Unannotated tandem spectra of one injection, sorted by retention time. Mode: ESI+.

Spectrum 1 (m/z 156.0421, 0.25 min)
strong (>30%): 156.0419
medium (5-30%): 74.0965 130.0629
weak (<5%): 75.0998 96.9216 96.9685 98.9188 110.0712 112.0521

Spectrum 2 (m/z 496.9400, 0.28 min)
strong (>30%): 80.9479 403.0074
medium (5-30%): 82.9449 96.9217 112.8957 135.0029 198.8620 207.0143 381.0213 404.0102 460.9661 462.9648
weak (<5%): 114.8930 191.0403 402.9582

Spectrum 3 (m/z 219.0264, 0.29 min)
strong (>30%): 82.9449 90.9765 162.0499
medium (5-30%): 80.9479 85.0284 144.1019 159.0522 160.0344 172.9521 177.0634 203.0538
weak (<5%): 98.9189 219.0261

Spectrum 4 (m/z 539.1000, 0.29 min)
strong (>30%): 359.0430
medium (5-30%): 96.9216 112.8956 114.8930 191.0402 199.9905 269.0477 287.0578 360.0467
weak (<5%): 80.9486 204.0275 403.0086

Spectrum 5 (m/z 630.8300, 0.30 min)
strong (>30%): 96.9217 112.8956 114.8931 337.0607 338.0641 403.0071
medium (5-30%): 80.9479 98.9189 104.1079 135.0029 180.9063 191.0429 315.0783 316.0814 339.0670 396.9924 418.9813 476.9383

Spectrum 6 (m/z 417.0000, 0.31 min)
strong (>30%): 381.0255
medium (5-30%): 199.9907 255.0323 323.0195 337.0352 359.0434 382.0286
weak (<5%): 62.9821 269.0478

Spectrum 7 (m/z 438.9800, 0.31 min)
strong (>30%): 403.0075
medium (5-30%): 135.0029 154.9692 160.0605 381.0242 404.0106
weak (<5%): 199.9908

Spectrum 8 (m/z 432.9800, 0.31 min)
strong (>30%): 337.0610 396.9987
medium (5-30%): 135.0028 359.0436 398.0020 398.9980
weak (<5%): 204.0244

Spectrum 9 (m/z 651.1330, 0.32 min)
strong (>30%): 315.0788 359.0432
medium (5-30%): 269.0477 316.0823 360.0465

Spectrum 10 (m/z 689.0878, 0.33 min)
strong (>30%): 315.0788 353.0353
medium (5-30%): 316.0818 331.0528 337.0611 354.0386 355.0349 396.9978

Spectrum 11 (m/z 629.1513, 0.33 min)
strong (>30%): 337.0609
medium (5-30%): 204.0242 315.0787 338.0642

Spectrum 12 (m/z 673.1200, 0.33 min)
strong (>30%): 315.0788 337.0612 381.0253
medium (5-30%): 199.9906 204.0241 316.0820 338.0645 382.0290 673.1159
weak (<5%): 279.0558

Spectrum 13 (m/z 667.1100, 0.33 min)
strong (>30%): 315.0786 375.0153
medium (5-30%): 316.0820 331.0531 376.0182 377.0159

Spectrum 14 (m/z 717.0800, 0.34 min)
strong (>30%): 315.0789 359.0419 381.0257
medium (5-30%): 176.0672 199.9933 203.0783 204.0271 255.0338 269.0519 315.0481 316.0873 337.0675 353.0375 382.0358 403.0152 717.0885
weak (<5%): 114.8945 375.0177

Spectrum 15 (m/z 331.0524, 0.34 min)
strong (>30%): 331.0527
medium (5-30%): 56.9652 225.0546 243.0649 269.0440 287.0542 305.0643
weak (<5%): 125.1088 164.0254 164.9324 172.0296 181.0670 199.0785 201.0570 211.0723 217.0888 261.0750 288.0614

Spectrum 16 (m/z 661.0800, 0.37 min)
strong (>30%): 315.0788
medium (5-30%): 276.1474 316.0817 369.0029

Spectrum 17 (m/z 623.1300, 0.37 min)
strong (>30%): 287.0540 331.0441
medium (5-30%): 225.0542 243.0651 261.0758 269.0438 288.0565 305.0645 315.0844 331.0074 332.0472 349.0549
weak (<5%): 199.0784

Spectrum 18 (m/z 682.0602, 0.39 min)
strong (>30%): 315.0787
medium (5-30%): 316.0832 389.9794 390.9906

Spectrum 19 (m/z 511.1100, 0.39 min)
strong (>30%): 287.0544 331.0441
medium (5-30%): 176.0679 199.0774 225.0578 243.0652 269.0475 305.0698 332.0462 337.0665 381.0244
weak (<5%): 199.9932 261.0781 288.0606

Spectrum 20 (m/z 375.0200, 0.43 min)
strong (>30%): 375.0150
medium (5-30%): 80.9478 129.1033 331.0487
weak (<5%): 62.9826 80.9443 104.9767 120.0812 192.2083 199.0596 285.0246

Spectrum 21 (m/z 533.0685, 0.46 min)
strong (>30%): 264.9875 324.0002
medium (5-30%): 196.9764 210.0529 222.0435 222.9563 239.0117 240.0574 325.0096 353.0314 367.9918 369.0056 369.1120
weak (<5%): 222.0265 236.0241 251.9822 280.0140 281.9930

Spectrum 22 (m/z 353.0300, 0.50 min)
strong (>30%): 353.0313
medium (5-30%): 183.9918 215.0881 251.0115 267.0486 309.0381
weak (<5%): 96.9578 123.9830 134.9992 186.0073 197.0788 226.0255 242.1026 247.0954 265.0518 294.9955 311.0377 337.0176

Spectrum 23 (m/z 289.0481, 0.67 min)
strong (>30%): 261.0539 279.0641
medium (5-30%): 192.0329 215.0493 217.0644 235.0750 243.0436 261.0276 262.0577
weak (<5%): 280.0714

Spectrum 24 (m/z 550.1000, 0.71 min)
strong (>30%): 188.0705
medium (5-30%): 112.1006 146.0599 189.0742 205.0971 206.1040 302.0188 346.0081

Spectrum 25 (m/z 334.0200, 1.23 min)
strong (>30%): 224.0233 287.9838 305.9995
medium (5-30%): 67.0973 142.0513 178.0185 180.0351 196.0302 198.0466 206.0140 232.0108 242.0350 255.0874 269.9810 289.9839

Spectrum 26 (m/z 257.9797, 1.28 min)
strong (>30%): 194.0186 234.9512
medium (5-30%): 62.9825 84.9604 104.1079 125.9364 194.9450 210.0467 217.9628 235.9526 236.0261 254.0373
weak (<5%): 252.9639

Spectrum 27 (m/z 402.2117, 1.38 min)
strong (>30%): 123.1183 202.1076
medium (5-30%): 79.9506 133.8272 145.0511 282.9614 313.1342 342.6900

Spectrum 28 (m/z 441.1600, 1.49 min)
strong (>30%): 395.1586
medium (5-30%): 321.1267 396.1684
weak (<5%): 348.9504

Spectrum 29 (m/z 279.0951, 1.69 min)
strong (>30%): 215.0813 243.0759 261.0860 279.0927
medium (5-30%): 85.0286 108.0454 124.0869 149.0231 156.0117 187.0891 204.0437 213.9256 214.9271 216.0876 234.9563 244.0797 262.0933

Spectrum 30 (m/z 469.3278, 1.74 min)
strong (>30%): 102.0913 168.1383
medium (5-30%): 169.1437 469.3282

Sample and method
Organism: Homo sapiens
Acquired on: Q Exactive
Preparation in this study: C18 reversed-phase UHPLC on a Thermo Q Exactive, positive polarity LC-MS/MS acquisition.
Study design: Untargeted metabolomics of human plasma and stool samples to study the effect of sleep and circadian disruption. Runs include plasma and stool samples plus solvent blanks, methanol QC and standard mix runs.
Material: blood plasma
Method: C18 RP-UHPLC, positive mode, Q Exactive
Project: ONR HumanStudy
MassIVE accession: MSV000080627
